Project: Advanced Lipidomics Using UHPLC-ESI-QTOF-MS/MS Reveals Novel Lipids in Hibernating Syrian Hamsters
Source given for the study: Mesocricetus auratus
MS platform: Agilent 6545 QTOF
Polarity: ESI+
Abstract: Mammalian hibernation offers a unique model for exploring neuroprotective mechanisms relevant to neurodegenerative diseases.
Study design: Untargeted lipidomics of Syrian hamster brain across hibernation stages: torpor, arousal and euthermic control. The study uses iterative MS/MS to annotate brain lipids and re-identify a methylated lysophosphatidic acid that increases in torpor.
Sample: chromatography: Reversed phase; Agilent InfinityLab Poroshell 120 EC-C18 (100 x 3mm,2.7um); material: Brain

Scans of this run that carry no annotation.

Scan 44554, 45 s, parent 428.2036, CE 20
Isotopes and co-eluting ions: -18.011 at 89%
strong (>30%): 97.0623 104.1070 215.9780 222.9865 224.0313 241.0193 247.0937 269.1505 307.1707 370.0552 374.1486 428.2023
medium (5-30%): 105.0696 114.8968 159.0134 265.0470 283.0154 352.9675 357.1926 385.0317

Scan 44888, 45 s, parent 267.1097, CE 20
strong (>30%): 136.0481 136.9393 146.0449 153.0417 214.0614
medium (5-30%): 137.0471 208.1548

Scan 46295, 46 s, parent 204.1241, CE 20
strong (>30%): 60.0436 70.0656 99.0450 100.0752 138.0541 172.0324

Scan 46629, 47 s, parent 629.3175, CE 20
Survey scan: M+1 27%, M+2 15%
strong (>30%): 629.3179
medium (5-30%): 351.0435 356.9691 424.1120 432.0358 432.9340 440.9194 488.2571 567.0009
weak (<5%): 90.0625 209.0158 231.9355 276.9036 278.0549 373.9914 444.8844 447.2411 466.1310 503.2588

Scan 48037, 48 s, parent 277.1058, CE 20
strong (>30%): 57.0700 96.9257
medium (5-30%): 80.9533 85.0544 109.0628 217.9646

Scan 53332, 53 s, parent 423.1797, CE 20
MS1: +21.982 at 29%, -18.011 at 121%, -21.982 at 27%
strong (>30%): 59.0601
medium (5-30%): 95.0854 114.0675 138.0618 167.0709 205.1183 244.2052 333.2007 365.2199
weak (<5%): 60.0488 71.0500 157.1056 171.0989 184.0713 234.8350 274.1849 330.2509 335.0885 337.3066

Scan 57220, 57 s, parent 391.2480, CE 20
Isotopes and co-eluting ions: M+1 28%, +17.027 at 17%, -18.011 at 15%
strong (>30%): 59.0611
medium (5-30%): 149.0213 180.9064 333.1889
weak (<5%): 43.0173 43.0533 45.0348 83.0845 99.0827 105.0701 125.0014 133.1021 137.0498 154.8872 165.1269 167.0845 196.8741 202.1305 233.0690 235.1006 245.1188 247.0983 254.1370

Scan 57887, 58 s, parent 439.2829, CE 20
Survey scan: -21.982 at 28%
strong (>30%): 59.0608
medium (5-30%): 81.0720
weak (<5%): 40.9609 89.0597 114.0628 125.0948 195.1221 203.1418 239.1473 253.2121 307.2184 319.2221 361.1505

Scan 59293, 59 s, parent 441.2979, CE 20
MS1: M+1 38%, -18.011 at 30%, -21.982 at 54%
strong (>30%): 59.0613
weak (<5%): 81.0705 89.0582 95.0859 99.0827 105.0700 114.0665 131.1614 141.0497 167.0845 176.1366 204.1439 209.1500 225.1401 243.1581 301.1135 329.2161

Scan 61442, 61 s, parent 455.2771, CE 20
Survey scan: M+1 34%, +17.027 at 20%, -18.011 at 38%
strong (>30%): 59.0607
medium (5-30%): 111.0600 111.0827 153.0840 180.8875 240.1586 274.8719 437.3408 455.2735
weak (<5%): 73.0641 137.1320 214.8495 267.1581 353.1560 356.8560 410.8712

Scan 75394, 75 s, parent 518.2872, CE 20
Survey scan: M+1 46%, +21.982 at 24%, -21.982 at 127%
strong (>30%): 59.0609 457.2344 500.2704 518.2852
medium (5-30%): 64.9785 120.9617 132.0750 147.0462 164.0076 271.9666 280.1512 337.2749 359.2570 378.2734 483.2220

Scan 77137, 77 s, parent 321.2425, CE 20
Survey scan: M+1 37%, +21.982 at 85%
strong (>30%): 43.0554 85.0410 145.1010 202.1126
